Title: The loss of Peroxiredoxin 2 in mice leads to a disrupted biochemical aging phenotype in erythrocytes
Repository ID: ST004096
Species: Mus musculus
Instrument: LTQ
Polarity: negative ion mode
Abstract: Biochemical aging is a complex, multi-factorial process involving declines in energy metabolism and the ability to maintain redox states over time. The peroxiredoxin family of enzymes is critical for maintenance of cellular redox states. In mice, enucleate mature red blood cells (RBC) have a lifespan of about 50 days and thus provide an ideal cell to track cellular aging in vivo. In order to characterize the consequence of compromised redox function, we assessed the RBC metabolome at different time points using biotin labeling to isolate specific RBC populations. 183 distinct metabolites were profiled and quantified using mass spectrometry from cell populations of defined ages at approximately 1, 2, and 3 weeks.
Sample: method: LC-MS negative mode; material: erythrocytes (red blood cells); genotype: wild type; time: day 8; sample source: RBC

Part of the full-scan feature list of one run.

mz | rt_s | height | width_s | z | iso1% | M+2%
420.4 | 342 | 9.6e3 | 4 | - | - | -
667.5 | 342 | 7.4e3 | 6 | - | - | -
495.8 | 342 | 7.3e3 | 2 | - | - | -
623.7 | 342 | 5.4e3 | 4 | - | - | -
694.6 | 342 | 5.2e3 | 8 | - | - | -
466.3 | 342 | 3.8e3 | 3 | - | - | -
557.2 | 342 | 2.6e3 | 4 | - | - | -
689.6 | 343 | 7.8e3 | 4 | - | - | -
819.1 | 343 | 7.5e3 | 5 | - | - | -
111.1 | 343 | 7.5e3 | 7 | - | - | -
223.2 | 343 | 6.4e3 | 3 | - | - | -
523.5 | 343 | 3.9e3 | 4 | - | - | -
461.5 | 343 | 3.8e3 | 7 | - | - | -
234.4 | 343 | 3.2e3 | 2 | - | - | -
798.2 | 343 | 2.7e3 | 3 | - | - | -
591.9 | 343 | 2.7e3 | 4 | - | - | -
402.3 | 343 | 1.1e4 | 3 | - | - | -
373.4 | 343 | 9.9e3 | 4 | - | - | -
847.3 | 343 | 9.0e3 | 6 | - | - | -
818.3 | 343 | 8.4e3 | 5 | - | - | -
258.7 | 343 | 7.5e3 | 12 | - | - | -
483.2 | 343 | 6.0e3 | 5 | - | - | -
210.6 | 343 | 5.9e3 | 1 | - | - | -
374.4 | 343 | 5.8e3 | 10 | - | - | -
555.3 | 343 | 5.1e3 | 3 | - | - | -
384.5 | 343 | 4.0e3 | 5 | - | - | -
307.3 | 343 | 3.7e3 | 9 | - | - | -
767.3 | 343 | 3.7e3 | 4 | - | - | -
240.2 | 343 | 3.4e3 | 4 | - | - | -
866.0 | 343 | 3.2e3 | 3 | - | - | -
642.0 | 343 | 3.2e3 | 2 | - | - | -
238.3 | 343 | 2.9e3 | 6 | - | - | -
521.5 | 343 | 2.7e3 | 5 | - | - | -
612.1 | 343 | 2.5e3 | 2 | - | - | -
886.4 | 344 | 1.3e4 | 5 | - | - | -
843.1 | 344 | 1.1e4 | 10 | - | - | -
659.1 | 344 | 1.1e4 | 14 | - | - | -
675.9 | 344 | 7.2e3 | 4 | - | - | -
688.6 | 344 | 5.4e3 | 6 | - | - | -
696.6 | 344 | 5.3e3 | 6 | - | - | -
471.3 | 344 | 5.1e3 | 7 | - | - | -
178.2 | 344 | 4.6e3 | 10 | - | - | -
472.4 | 344 | 3.4e3 | 3 | - | - | -
608.6 | 344 | 3.2e3 | 4 | - | - | -
304.4 | 344 | 2.1e3 | 3 | - | - | -
423.4 | 344 | 1.3e4 | 11 | 1 | 34 | -
392.7 | 344 | 9.7e3 | 8 | - | - | -
397.1 | 344 | 8.8e3 | 2 | - | - | -
328.5 | 344 | 8.5e3 | 2 | - | - | -
182.2 | 344 | 8.3e3 | 15 | - | - | -
652.6 | 344 | 8.3e3 | 7 | - | - | -
651.7 | 344 | 8.0e3 | 7 | - | - | -
419.4 | 344 | 7.9e3 | 4 | - | - | -
369.3 | 344 | 7.8e3 | 5 | - | - | -
343.3 | 344 | 7.1e3 | 6 | - | - | -
607.3 | 344 | 5.6e3 | 6 | - | - | -
425.4 | 344 | 5.6e3 | 11 | - | - | -
597.9 | 344 | 5.1e3 | 8 | - | - | -
385.7 | 344 | 5.0e3 | 4 | - | - | -
609.8 | 344 | 3.3e3 | 3 | - | - | -
428.6 | 344 | 3.1e3 | 3 | - | - | -
390.8 | 344 | 2.8e3 | 3 | - | - | -
867.7 | 344 | 2.7e3 | 4 | - | - | -
147.1 | 344 | 6.9e3 | 8 | - | - | -
426.6 | 344 | 6.1e3 | 7 | - | - | -
276.4 | 344 | 6.0e3 | 5 | - | - | -
371.2 | 344 | 6.0e3 | 2 | - | - | -
890.2 | 344 | 5.2e3 | 5 | - | - | -
237.2 | 344 | 4.3e3 | 9 | - | - | -
338.6 | 344 | 4.1e3 | 5 | - | - | -
780.6 | 344 | 3.9e3 | 3 | - | - | -
878.4 | 344 | 3.5e3 | 2 | - | - | -
907.4 | 344 | 2.6e3 | 3 | - | - | -
477.5 | 345 | 6.6e3 | 6 | - | - | -
764.9 | 345 | 6.4e3 | 3 | - | - | -
323.3 | 345 | 4.7e3 | 6 | - | - | -
393.9 | 345 | 4.4e3 | 4 | - | - | -
736.9 | 345 | 4.3e3 | 4 | - | - | -
750.4 | 345 | 3.9e3 | 5 | - | - | -
861.7 | 345 | 1.2e4 | 2 | - | - | -
676.6 | 345 | 1.1e4 | 7 | - | - | -
597.5 | 345 | 7.6e3 | 6 | - | - | -
400.1 | 345 | 6.5e3 | 8 | - | - | -
690.2 | 345 | 5.5e3 | 3 | - | - | -
903.7 | 345 | 5.2e3 | 4 | - | - | -
605.2 | 345 | 4.7e3 | 3 | - | - | -
512.3 | 345 | 4.4e3 | 7 | - | - | -
883.2 | 345 | 3.7e3 | 4 | - | - | -
392.3 | 346 | 1.1e4 | 4 | - | - | -
863.2 | 346 | 9.2e3 | 12 | - | - | -
628.4 | 346 | 7.4e3 | 10 | - | - | -
611.6 | 346 | 7.0e3 | 6 | - | - | -
375.3 | 346 | 6.8e3 | 16 | - | - | -
788.4 | 346 | 6.4e3 | 5 | - | - | -
498.8 | 346 | 5.9e3 | 3 | - | - | -
463.7 | 346 | 5.6e3 | 12 | - | - | -
414.3 | 346 | 4.1e3 | 7 | - | - | -
593.9 | 346 | 1.3e4 | 2 | 1 | 62 | -
198.1 | 346 | 1.1e4 | 33 | - | - | -
692.2 | 346 | 7.0e3 | 5 | - | - | -
888.8 | 346 | 6.9e3 | 4 | - | - | -
498.1 | 346 | 6.9e3 | 5 | - | - | -
748.5 | 346 | 6.0e3 | 9 | - | - | -
421.6 | 346 | 4.2e3 | 4 | - | - | -
437.4 | 346 | 4.0e3 | 5 | - | - | -
740.5 | 347 | 1.3e4 | 9 | - | - | -
246.3 | 347 | 1.3e4 | 2 | 1 | 28 | -
872.9 | 347 | 1.2e4 | 9 | - | - | -
645.7 | 347 | 8.9e3 | 10 | - | - | -
848.2 | 347 | 7.5e3 | 4 | - | - | -
203.1 | 347 | 4.5e3 | 13 | - | - | -
394.2 | 347 | 3.5e3 | 4 | - | - | -
449.5 | 347 | 3.2e3 | 9 | - | - | -
696.3 | 347 | 3.1e3 | 2 | - | - | -
389.4 | 347 | 2.7e3 | 4 | - | - | -
838.4 | 347 | 2.6e3 | 4 | - | - | -
454.3 | 347 | 2.4e3 | 3 | - | - | -
676.1 | 347 | 8.5e3 | 2 | - | - | -
845.2 | 347 | 7.8e3 | 4 | - | - | -
270.4 | 347 | 7.4e3 | 23 | - | - | -
356.6 | 347 | 6.2e3 | 2 | - | - | -
716.8 | 347 | 5.8e3 | 4 | - | - | -
235.2 | 347 | 5.7e3 | 4 | - | - | -
749.2 | 347 | 5.6e3 | 5 | - | - | -
413.1 | 347 | 5.2e3 | 6 | - | - | -
400.8 | 347 | 3.5e3 | 3 | - | - | -
490.5 | 347 | 3.3e3 | 6 | - | - | -
322.5 | 347 | 3.1e3 | 2 | - | - | -
337.3 | 347 | 2.4e3 | 4 | - | - | -
315.2 | 347 | 7.6e3 | 9 | - | - | -
877.6 | 347 | 6.9e3 | 14 | - | - | -
747.5 | 347 | 6.7e3 | 9 | - | - | -
484.0 | 347 | 5.7e3 | 3 | - | - | -
579.2 | 347 | 5.4e3 | 7 | - | - | -
358.5 | 347 | 5.0e3 | 6 | - | - | -
305.3 | 347 | 4.9e3 | 17 | - | - | -
679.7 | 347 | 4.8e3 | 3 | - | - | -
542.2 | 347 | 4.4e3 | 3 | - | - | -
466.7 | 347 | 4.2e3 | 10 | - | - | -
142.3 | 347 | 3.9e3 | 5 | - | - | -
273.2 | 347 | 3.6e3 | 10 | - | - | -
612.2 | 347 | 3.4e3 | 3 | - | - | -
436.7 | 347 | 3.1e3 | 7 | - | - | -
892.1 | 347 | 2.9e3 | 4 | - | - | -
855.5 | 348 | 1.3e4 | 5 | - | - | -
637.7 | 348 | 1.0e4 | 5 | - | - | -
353.4 | 348 | 9.6e3 | 6 | - | - | -
888.1 | 348 | 9.3e3 | 10 | - | - | -
689.2 | 348 | 7.4e3 | 7 | - | - | -
741.5 | 348 | 6.6e3 | 8 | - | - | -
817.4 | 348 | 6.3e3 | 6 | - | - | -
906.0 | 348 | 5.1e3 | 5 | - | - | -
562.7 | 348 | 4.5e3 | 21 | - | - | -
192.2 | 348 | 3.6e3 | 11 | - | - | -
710.1 | 348 | 3.0e3 | 2 | - | - | -
891.1 | 348 | 2.4e3 | 3 | - | - | -
507.6 | 348 | 7.9e3 | 3 | - | - | -
556.1 | 348 | 7.2e3 | 1 | - | - | -
497.3 | 348 | 6.9e3 | 6 | - | - | -
744.7 | 348 | 4.9e3 | 5 | - | - | -
658.1 | 348 | 4.1e3 | 4 | - | - | -
100.2 | 348 | 4.1e3 | 27 | - | - | -
196.2 | 348 | 3.6e3 | 6 | - | - | -
633.8 | 348 | 2.8e3 | 3 | - | - | -
838.5 | 348 | 2.7e3 | 3 | - | - | -
292.4 | 348 | 2.2e3 | 2 | - | - | -
818.5 | 349 | 1.0e4 | 4 | - | - | -
622.7 | 349 | 8.7e3 | 21 | - | - | -
300.4 | 349 | 7.2e3 | 8 | - | - | -
482.7 | 349 | 5.0e3 | 4 | - | - | -
557.2 | 349 | 5.0e3 | 4 | - | - | -
841.5 | 349 | 3.8e3 | 2 | - | - | -
909.5 | 349 | 3.7e3 | 5 | - | - | -
433.4 | 349 | 3.1e3 | 8 | - | - | -
236.2 | 349 | 9.1e3 | 7 | - | - | -
742.6 | 349 | 8.2e3 | 13 | - | - | -
669.4 | 349 | 8.2e3 | 5 | - | - | -
604.1 | 349 | 6.3e3 | 2 | - | - | -
617.7 | 349 | 6.1e3 | 3 | - | - | -
496.4 | 349 | 5.7e3 | 5 | - | - | -
383.4 | 349 | 5.6e3 | 4 | - | - | -
357.3 | 349 | 5.3e3 | 2 | - | - | -
606.2 | 349 | 4.2e3 | 5 | - | - | -
451.4 | 349 | 1.0e4 | 3 | - | - | -
393.3 | 349 | 9.7e3 | 3 | - | - | -
805.4 | 349 | 7.1e3 | 7 | - | - | -
635.7 | 349 | 4.8e3 | 2 | - | - | -
476.9 | 349 | 4.7e3 | 4 | - | - | -
574.8 | 349 | 4.4e3 | 3 | - | - | -
209.3 | 349 | 4.2e3 | 5 | - | - | -
208.4 | 349 | 4.2e3 | 6 | - | - | -
381.6 | 349 | 3.8e3 | 3 | - | - | -
410.2 | 349 | 3.7e3 | 4 | - | - | -
294.2 | 349 | 3.7e3 | 22 | - | - | -
202.2 | 349 | 3.5e3 | 7 | - | - | -
457.4 | 349 | 3.1e3 | 2 | - | - | -
509.6 | 349 | 2.2e3 | 8 | - | - | -
779.2 | 350 | 9.5e3 | 12 | - | - | -
558.0 | 350 | 7.7e3 | 2 | - | - | -
410.6 | 350 | 7.7e3 | 5 | - | - | -
596.9 | 350 | 7.4e3 | 2 | - | - | -
428.8 | 350 | 5.4e3 | 4 | - | - | -
595.8 | 350 | 4.9e3 | 4 | - | - | -
188.2 | 350 | 4.9e3 | 6 | - | - | -
422.6 | 350 | 4.3e3 | 5 | - | - | -
275.1 | 350 | 4.2e3 | 16 | - | - | -
708.8 | 350 | 4.2e3 | 3 | - | - | -
539.6 | 350 | 4.0e3 | 5 | - | - | -
682.6 | 350 | 3.8e3 | 7 | - | - | -
354.6 | 350 | 1.0e4 | 6 | - | - | -
746.5 | 350 | 9.9e3 | 7 | - | - | -
721.5 | 350 | 7.6e3 | 2 | - | - | -
162.2 | 350 | 6.4e3 | 32 | - | - | -
737.5 | 350 | 6.4e3 | 7 | - | - | -
505.6 | 350 | 6.0e3 | 3 | - | - | -
723.3 | 350 | 5.8e3 | 5 | - | - | -
240.1 | 350 | 5.2e3 | 4 | - | - | -
707.5 | 350 | 5.2e3 | 7 | - | - | -
408.5 | 350 | 4.9e3 | 4 | - | - | -
607.6 | 350 | 4.9e3 | 7 | - | - | -
816.6 | 350 | 4.5e3 | 7 | - | - | -
401.3 | 350 | 4.4e3 | 2 | - | - | -
194.2 | 350 | 4.2e3 | 9 | - | - | -
265.2 | 350 | 4.1e3 | 11 | - | - | -
708.4 | 350 | 4.0e3 | 4 | - | - | -
361.3 | 350 | 2.2e3 | 2 | - | - | -
666.7 | 351 | 1.2e4 | 23 | - | - | -
580.0 | 351 | 1.0e4 | 2 | - | - | -
845.4 | 351 | 1.0e4 | 7 | - | - | -
465.1 | 351 | 6.5e3 | 5 | - | - | -
461.5 | 351 | 6.2e3 | 6 | - | - | -
634.4 | 351 | 5.1e3 | 2 | - | - | -
709.5 | 351 | 4.9e3 | 6 | - | - | -
240.6 | 351 | 4.6e3 | 5 | - | - | -
735.3 | 351 | 4.3e3 | 7 | - | - | -
272.4 | 351 | 3.9e3 | 13 | - | - | -
156.2 | 351 | 3.4e3 | 4 | - | - | -
882.6 | 351 | 2.6e3 | 2 | - | - | -
507.0 | 351 | 1.0e4 | 4 | - | - | -
690.4 | 351 | 9.3e3 | 11 | - | - | -
421.4 | 351 | 5.8e3 | 4 | - | - | -
610.3 | 351 | 4.4e3 | 3 | - | - | -
389.1 | 351 | 4.3e3 | 6 | - | - | -
750.7 | 351 | 3.3e3 | 2 | - | - | -
430.1 | 351 | 3.2e3 | 3 | - | - | -
523.5 | 351 | 2.6e3 | 3 | - | - | -
677.7 | 351 | 9.3e3 | 10 | - | - | -
419.3 | 351 | 8.0e3 | 4 | - | - | -
610.8 | 351 | 5.7e3 | 7 | - | - | -
743.5 | 351 | 5.6e3 | 10 | - | - | -
441.4 | 351 | 5.2e3 | 6 | - | - | -
504.6 | 351 | 3.0e3 | 4 | - | - | -
342.5 | 351 | 3.0e3 | 10 | - | - | -
506.5 | 352 | 1.1e4 | 11 | - | - | -
282.3 | 352 | 7.3e3 | 5 | - | - | -
583.4 | 352 | 7.0e3 | 2 | - | - | -
348.5 | 352 | 6.6e3 | 14 | - | - | -
677.4 | 352 | 4.5e3 | 3 | - | - | -
878.3 | 352 | 3.7e3 | 3 | - | - | -
784.4 | 352 | 3.3e3 | 4 | - | - | -
355.0 | 352 | 1.1e4 | 3 | - | - | -
233.2 | 352 | 1.1e4 | 7 | - | - | -
315.3 | 352 | 7.4e3 | 5 | - | - | -
694.0 | 352 | 4.4e3 | 5 | - | - | -
387.3 | 352 | 2.8e3 | 6 | - | - | -
847.3 | 353 | 1.2e4 | 8 | - | - | -
883.4 | 353 | 7.0e3 | 1 | - | - | -
436.4 | 353 | 6.6e3 | 2 | - | - | -
114.2 | 353 | 5.9e3 | 9 | - | - | -
178.4 | 353 | 5.1e3 | 2 | - | - | -
394.7 | 353 | 4.9e3 | 11 | - | - | -
302.5 | 353 | 4.2e3 | 6 | - | - | -
503.5 | 353 | 4.1e3 | 6 | - | - | -
904.7 | 353 | 3.7e3 | 2 | - | - | -
889.2 | 353 | 1.3e4 | 4 | - | - | -
327.4 | 353 | 8.1e3 | 22 | - | - | -
411.5 | 353 | 8.1e3 | 7 | - | - | -
634.8 | 353 | 6.1e3 | 2 | - | - | -
379.4 | 353 | 5.7e3 | 3 | - | - | -
606.7 | 353 | 4.8e3 | 5 | - | - | -
391.5 | 353 | 4.6e3 | 11 | - | - | -
891.2 | 353 | 4.5e3 | 6 | - | - | -
816.2 | 353 | 3.3e3 | 3 | - | - | -
462.8 | 353 | 3.3e3 | 3 | - | - | -
881.5 | 353 | 3.2e3 | 4 | - | - | -
585.2 | 353 | 2.8e3 | 3 | - | - | -
771.6 | 353 | 2.4e3 | 6 | - | - | -
579.7 | 353 | 2.4e3 | 4 | - | - | -
502.2 | 353 | 2.2e3 | 4 | - | - | -
856.7 | 354 | 1.0e4 | 3 | - | - | -
644.6 | 354 | 8.2e3 | 3 | - | - | -
884.0 | 354 | 8.1e3 | 11 | - | - | -
295.3 | 354 | 5.6e3 | 34 | - | - | -
695.1 | 354 | 5.0e3 | 3 | - | - | -
505.4 | 354 | 5.0e3 | 3 | - | - | -
440.9 | 354 | 4.9e3 | 3 | - | - | -
226.3 | 354 | 4.4e3 | 4 | - | - | -
543.2 | 354 | 3.9e3 | 5 | - | - | -
849.8 | 354 | 3.9e3 | 3 | - | - | -
244.1 | 354 | 3.6e3 | 5 | - | - | -
384.1 | 354 | 3.2e3 | 5 | - | - | -
787.6 | 354 | 2.8e3 | 4 | - | - | -
563.6 | 354 | 2.5e3 | 3 | - | - | -
556.2 | 354 | 1.3e4 | 3 | 1 | 46 | -
676.8 | 354 | 1.1e4 | 12 | - | - | -
481.4 | 354 | 1.0e4 | 5 | - | - | -
524.8 | 354 | 8.5e3 | 4 | - | - | -
259.2 | 354 | 6.4e3 | 7 | - | - | -
689.2 | 354 | 5.9e3 | 6 | - | - | -
507.6 | 354 | 5.5e3 | 7 | - | - | -
218.4 | 354 | 4.4e3 | 7 | - | - | -
864.5 | 354 | 4.3e3 | 4 | - | - | -
433.4 | 354 | 4.0e3 | 3 | - | - | -
193.3 | 354 | 3.8e3 | 3 | - | - | -
452.5 | 354 | 3.3e3 | 5 | - | - | -
287.3 | 354 | 3.2e3 | 3 | - | - | -
788.5 | 354 | 1.2e4 | 10 | - | - | -
818.1 | 354 | 7.1e3 | 7 | - | - | -
781.0 | 354 | 5.9e3 | 6 | - | - | -
360.5 | 354 | 5.7e3 | 24 | - | - | -
456.5 | 354 | 5.2e3 | 3 | - | - | -
416.7 | 354 | 4.9e3 | 3 | - | - | -
721.6 | 354 | 4.7e3 | 4 | - | - | -
321.6 | 354 | 4.1e3 | 15 | - | - | -
413.5 | 354 | 4.0e3 | 6 | - | - | -
192.2 | 354 | 3.8e3 | 21 | - | - | -
640.2 | 354 | 3.5e3 | 2 | - | - | -
542.5 | 354 | 3.4e3 | 2 | - | - | -
357.0 | 355 | 6.2e3 | 3 | - | - | -
805.4 | 355 | 5.8e3 | 5 | - | - | -
402.3 | 355 | 5.3e3 | 5 | - | - | -
821.5 | 355 | 5.1e3 | 7 | - | - | -
686.8 | 355 | 4.5e3 | 5 | 1 | 65 | -
412.6 | 355 | 4.3e3 | 6 | - | - | -
240.1 | 355 | 4.2e3 | 2 | - | - | -
892.1 | 355 | 3.6e3 | 7 | - | - | -
882.2 | 355 | 3.6e3 | 4 | - | - | -
453.4 | 355 | 3.4e3 | 3 | - | - | -
495.2 | 355 | 3.3e3 | 5 | - | - | -
670.7 | 355 | 3.1e3 | 6 | - | - | -
653.8 | 355 | 1.3e4 | 25 | - | - | -
659.6 | 355 | 1.2e4 | 18 | - | - | -
844.3 | 355 | 8.5e3 | 4 | - | - | -
870.6 | 355 | 8.1e3 | 2 | - | - | -
448.5 | 355 | 8.0e3 | 2 | - | - | -
779.4 | 355 | 6.7e3 | 3 | - | - | -
407.8 | 355 | 6.4e3 | 2 | - | - | -
597.1 | 355 | 5.1e3 | 3 | - | - | -
732.7 | 355 | 4.7e3 | 5 | - | - | -
868.2 | 355 | 4.6e3 | 7 | - | - | -
142.2 | 355 | 4.2e3 | 6 | - | - | -
210.2 | 355 | 4.0e3 | 17 | - | - | -
520.5 | 355 | 3.7e3 | 3 | - | - | -
768.1 | 355 | 3.6e3 | 4 | - | - | -
238.2 | 355 | 3.1e3 | 4 | - | - | -
394.0 | 355 | 3.1e3 | 2 | - | - | -
328.5 | 355 | 7.0e3 | 2 | - | - | -
720.8 | 355 | 6.4e3 | 7 | - | - | -
425.4 | 355 | 5.7e3 | 7 | - | - | -
336.6 | 355 | 5.2e3 | 3 | - | - | -
493.4 | 355 | 3.8e3 | 2 | - | - | -
444.1 | 355 | 3.2e3 | 8 | - | - | -
274.2 | 355 | 3.0e3 | 12 | - | - | -
224.1 | 355 | 2.9e3 | 21 | - | - | -
624.7 | 355 | 2.8e3 | 7 | - | - | -
823.0 | 355 | 2.0e3 | 3 | - | - | -
679.7 | 356 | 9.8e3 | 14 | - | - | -
665.9 | 356 | 9.3e3 | 3 | - | - | -
508.6 | 356 | 7.5e3 | 5 | - | - | -
462.3 | 356 | 6.7e3 | 3 | - | - | -
421.3 | 356 | 6.1e3 | 5 | - | - | -
437.4 | 356 | 5.9e3 | 7 | - | - | -
180.2 | 356 | 5.6e3 | 3 | - | - | -
742.4 | 356 | 5.1e3 | 2 | - | - | -
443.5 | 356 | 4.7e3 | 8 | - | - | -
203.1 | 356 | 4.0e3 | 17 | - | - | -
881.9 | 356 | 3.7e3 | 5 | - | - | -
280.3 | 356 | 3.4e3 | 2 | - | - | -
378.4 | 356 | 3.2e3 | 11 | - | - | -
268.2 | 356 | 2.9e3 | 3 | - | - | -
460.3 | 356 | 1.2e4 | 3 | - | - | -
475.3 | 356 | 1.2e4 | 3 | - | - | -
397.7 | 356 | 1.0e4 | 4 | - | - | -
109.1 | 356 | 1.0e4 | 32 | - | - | -
721.4 | 356 | 7.3e3 | 7 | - | - | -
841.7 | 356 | 5.2e3 | 5 | - | - | -
414.3 | 356 | 3.5e3 | 3 | - | - | -
535.5 | 356 | 2.2e3 | 3 | - | - | -
242.3 | 357 | 7.7e3 | 14 | - | - | -
430.5 | 357 | 5.0e3 | 8 | - | - | -
829.5 | 357 | 5.0e3 | 5 | - | - | -
817.2 | 357 | 3.2e3 | 4 | - | - | -
250.3 | 357 | 1.2e4 | 10 | - | - | -
691.7 | 357 | 1.2e4 | 9 | - | - | -
731.5 | 357 | 8.9e3 | 3 | - | - | -
780.2 | 357 | 8.5e3 | 16 | - | - | -
464.7 | 357 | 8.0e3 | 3 | - | - | -
262.3 | 357 | 6.2e3 | 8 | - | - | -
408.7 | 357 | 6.2e3 | 6 | - | - | -
377.4 | 357 | 4.9e3 | 3 | - | - | -
